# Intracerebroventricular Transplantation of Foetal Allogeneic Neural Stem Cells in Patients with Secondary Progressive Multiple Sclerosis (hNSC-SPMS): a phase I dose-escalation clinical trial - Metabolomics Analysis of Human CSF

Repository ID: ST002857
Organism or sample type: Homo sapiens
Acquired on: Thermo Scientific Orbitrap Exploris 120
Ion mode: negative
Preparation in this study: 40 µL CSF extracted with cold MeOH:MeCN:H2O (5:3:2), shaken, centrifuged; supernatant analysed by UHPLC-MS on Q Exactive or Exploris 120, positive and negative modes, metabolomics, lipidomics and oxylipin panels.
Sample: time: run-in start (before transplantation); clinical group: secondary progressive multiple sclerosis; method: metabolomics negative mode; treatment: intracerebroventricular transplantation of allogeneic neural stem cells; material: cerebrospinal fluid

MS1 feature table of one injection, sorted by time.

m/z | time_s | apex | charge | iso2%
846.2043 | 222 | 2.3e5 | - | -
137.8918 | 222 | 2.1e5 | - | -
747.1160 | 222 | 1.8e5 | - | -
136.8931 | 222 | 1.7e5 | - | -
421.1483 | 222 | 1.7e5 | - | -
511.3587 | 222 | 6.4e5 | - | -
299.0808 | 222 | 2.7e5 | - | -
299.0503 | 222 | 2.1e5 | - | -
746.1185 | 222 | 2.0e5 | - | -
932.1310 | 222 | 1.5e5 | - | -
201.9574 | 222 | 2.0e5 | - | -
214.8593 | 222 | 1.6e5 | - | -
119.9329 | 222 | 1.6e5 | - | -
500.0904 | 222 | 1.6e5 | - | -
468.2893 | 222 | 1.5e5 | - | -
748.1476 | 223 | 1.3e6 | 1 | 44
523.0624 | 223 | 3.0e5 | - | -
656.1235 | 223 | 2.8e5 | - | -
599.0605 | 223 | 9.8e4 | - | -
505.0512 | 223 | 1.3e6 | 1 | 31
667.1411 | 223 | 1.3e6 | 1 | 40
118.9328 | 223 | 1.1e6 | - | -
746.1373 | 223 | 1.0e6 | - | -
99.9257 | 223 | 6.2e5 | - | -
655.1229 | 223 | 3.4e5 | - | -
930.1328 | 223 | 2.5e5 | - | -
641.1073 | 223 | 1.6e5 | - | -
160.9433 | 223 | 1.5e5 | - | -
931.1307 | 223 | 2.9e5 | - | -
423.0742 | 223 | 1.1e5 | - | -
449.0435 | 223 | 8.6e4 | - | -
879.0854 | 224 | 9.6e5 | 1 | 62
825.1458 | 224 | 3.9e5 | - | -
256.8464 | 224 | 2.3e5 | - | -
731.1211 | 224 | 1.5e5 | - | -
761.1497 | 224 | 3.8e5 | 1 | 53
857.0925 | 224 | 3.7e5 | 1 | 93
929.1326 | 224 | 2.6e5 | - | -
523.0798 | 224 | 1.1e5 | - | -
821.1163 | 224 | 5.1e5 | 1 | 92
933.1296 | 224 | 1.3e5 | - | -
806.1047 | 224 | 1.2e5 | - | -
89.0244 | 224 | 5.1e5 | - | -
803.1068 | 224 | 4.4e5 | 1 | 46
160.9375 | 224 | 2.2e5 | - | -
82.9542 | 224 | 2.0e5 | - | -
753.1027 | 224 | 1.2e5 | - | -
297.1531 | 224 | 9.6e4 | - | -
225.0077 | 225 | 2.1e5 | - | -
649.1250 | 225 | 1.4e5 | - | -
730.1785 | 225 | 1.1e5 | - | -
179.0561 | 225 | 9.4e4 | - | -
300.0437 | 225 | 8.4e4 | - | -
585.5287 | 225 | 7.9e4 | - | -
417.3406 | 225 | 5.5e5 | 1 | -
99.9257 | 225 | 4.1e5 | - | -
343.1709 | 225 | 2.9e5 | - | -
581.1406 | 225 | 2.8e5 | 1 | -
731.0667 | 225 | 2.0e5 | 1 | -
419.1515 | 225 | 1.6e5 | - | -
237.0985 | 225 | 1.5e5 | - | -
579.3574 | 225 | 1.2e5 | - | -
618.4847 | 225 | 1.2e5 | - | -
720.1498 | 225 | 1.2e5 | - | -
375.0423 | 225 | 1.2e5 | - | -
376.2789 | 225 | 1.1e5 | - | -
731.1758 | 225 | 1.0e5 | - | -
721.1469 | 225 | 1.0e5 | - | -
231.0874 | 225 | 8.8e4 | - | -
171.0663 | 225 | 7.9e4 | - | -
535.1351 | 225 | 7.7e4 | - | -
433.1026 | 225 | 7.0e4 | - | -
509.3619 | 225 | 1.5e6 | 1 | -
507.1216 | 225 | 9.6e5 | 1 | 21
893.1560 | 225 | 8.0e5 | 1 | 67
645.1305 | 225 | 7.5e5 | 1 | 59
373.0452 | 225 | 7.4e5 | - | -
473.3851 | 225 | 6.4e5 | 1 | -
341.1740 | 225 | 5.6e5 | - | -
403.3065 | 225 | 4.9e5 | - | -
447.0641 | 225 | 4.5e5 | 1 | -
593.3733 | 225 | 4.3e5 | 1 | -
425.1854 | 225 | 3.8e5 | - | -
285.0831 | 225 | 3.8e5 | - | -
701.5943 | 225 | 3.4e5 | 1 | -
607.2025 | 225 | 2.7e5 | 1 | 71
902.5217 | 225 | 2.7e5 | 1 | -
240.0772 | 225 | 2.6e5 | - | -
129.0557 | 225 | 2.3e5 | - | -
371.0658 | 225 | 2.3e5 | - | -
403.3248 | 225 | 2.1e5 | - | -
535.0986 | 225 | 2.0e5 | - | -
453.2713 | 225 | 1.9e5 | - | -
241.2172 | 225 | 1.9e5 | - | -
804.1616 | 225 | 1.9e5 | 1 | -
721.0926 | 225 | 1.8e5 | - | -
240.0810 | 225 | 1.8e5 | - | -
516.3911 | 225 | 1.6e5 | - | -
447.0815 | 225 | 1.6e5 | - | -
851.4936 | 225 | 1.6e5 | - | -
683.1726 | 225 | 1.6e5 | 1 | -
241.0745 | 225 | 1.6e5 | - | -
953.1228 | 225 | 1.5e5 | 1 | 70
121.0296 | 225 | 1.5e5 | - | -
411.1697 | 225 | 1.5e5 | - | -
207.1058 | 225 | 1.5e5 | - | -
677.5494 | 225 | 1.4e5 | - | -
722.0930 | 225 | 1.4e5 | - | -
198.9316 | 225 | 1.1e5 | - | -
92.9280 | 225 | 1.1e5 | - | -
729.1780 | 225 | 1.1e5 | - | -
618.2319 | 225 | 1.1e5 | - | -
611.3295 | 225 | 9.6e4 | - | -
835.1320 | 225 | 9.4e4 | - | -
87.0088 | 225 | 5.2e5 | - | -
329.2883 | 225 | 4.3e5 | - | -
685.1155 | 225 | 4.2e5 | 1 | 38
876.5065 | 225 | 3.2e5 | 1 | -
281.2486 | 225 | 2.4e5 | - | -
140.9861 | 225 | 1.9e5 | - | -
136.8632 | 225 | 1.9e5 | - | -
159.0664 | 225 | 1.7e5 | - | -
519.1036 | 225 | 1.7e5 | - | -
587.3390 | 225 | 1.5e5 | - | -
306.1965 | 225 | 1.5e5 | - | -
366.2175 | 225 | 1.4e5 | - | -
819.1369 | 225 | 1.4e5 | 1 | -
269.2487 | 225 | 1.3e5 | - | -
161.1004 | 225 | 1.3e5 | - | -
796.5445 | 225 | 1.3e5 | - | -
743.1938 | 225 | 1.3e5 | - | -
465.3074 | 225 | 1.2e5 | - | -
117.0556 | 225 | 1.2e5 | - | -
158.8710 | 225 | 1.0e5 | - | -
597.3678 | 225 | 8.2e4 | - | -
789.1451 | 225 | 8.0e4 | - | -
128.0354 | 226 | 1.0e6 | - | -
103.0037 | 226 | 2.8e5 | - | -
117.0193 | 226 | 2.7e5 | - | -
449.2946 | 226 | 2.6e5 | - | -
94.9806 | 226 | 2.4e5 | - | -
512.3618 | 226 | 1.9e5 | - | -
163.0401 | 226 | 1.6e5 | - | -
723.0899 | 226 | 1.2e5 | - | -
185.0431 | 226 | 1.2e5 | - | -
372.2941 | 226 | 1.1e5 | - | -
707.0947 | 226 | 1.0e5 | - | -
163.0614 | 226 | 1.0e5 | - | -
728.5604 | 226 | 9.9e4 | - | -
187.0612 | 226 | 9.1e4 | - | -
433.3354 | 226 | 9.0e4 | - | -
173.0455 | 226 | 8.8e4 | - | -
131.0714 | 226 | 8.6e4 | - | -
300.0982 | 226 | 8.6e4 | - | -
215.0925 | 226 | 8.3e4 | - | -
898.1531 | 226 | 8.2e4 | - | -
137.8918 | 226 | 8.0e4 | - | -
279.2329 | 226 | 7.8e4 | - | -
639.1277 | 226 | 7.4e4 | - | -
185.0820 | 226 | 7.0e4 | - | -
155.0018 | 226 | 1.4e6 | - | -
103.0401 | 226 | 1.3e6 | - | -
669.1749 | 226 | 6.8e5 | 1 | 41
778.5598 | 226 | 6.4e5 | 1 | 14
850.4907 | 226 | 3.2e5 | - | -
253.2173 | 226 | 2.7e5 | - | -
166.9937 | 226 | 2.5e5 | - | -
179.0350 | 226 | 2.3e5 | - | -
115.0401 | 226 | 1.9e5 | - | -
705.0970 | 226 | 1.9e5 | - | -
116.0353 | 226 | 1.8e5 | - | -
820.5635 | 226 | 1.8e5 | 1 | -
803.1610 | 226 | 1.7e5 | - | -
75.0088 | 226 | 1.7e5 | - | -
298.0510 | 226 | 1.6e5 | - | -
131.0350 | 226 | 1.5e5 | - | -
232.9246 | 226 | 1.4e5 | - | -
804.6118 | 226 | 1.2e5 | - | -
536.3806 | 226 | 1.1e5 | - | -
847.5817 | 226 | 8.5e4 | - | -
874.5792 | 226 | 8.5e4 | - | -
227.0414 | 226 | 8.1e4 | - | -
746.1180 | 226 | 8.1e4 | - | -
547.4221 | 226 | 8.0e4 | - | -
203.0561 | 226 | 7.9e4 | - | -
378.2939 | 226 | 7.6e4 | - | -
433.0667 | 226 | 7.5e4 | - | -
201.0768 | 226 | 7.3e4 | - | -
519.3907 | 226 | 1.3e6 | 1 | 6
521.1373 | 226 | 1.3e6 | - | -
804.5762 | 226 | 6.8e5 | 1 | 17
830.5920 | 226 | 6.2e5 | 1 | -
445.0847 | 226 | 6.1e5 | 1 | -
669.1208 | 226 | 4.7e5 | 1 | 44
794.5475 | 226 | 4.1e5 | 1 | -
768.5317 | 226 | 3.2e5 | 1 | -
523.1336 | 226 | 2.9e5 | - | -
729.1418 | 226 | 2.4e5 | 1 | 31
870.6228 | 226 | 1.7e5 | 1 | -
174.8871 | 226 | 1.7e5 | - | -
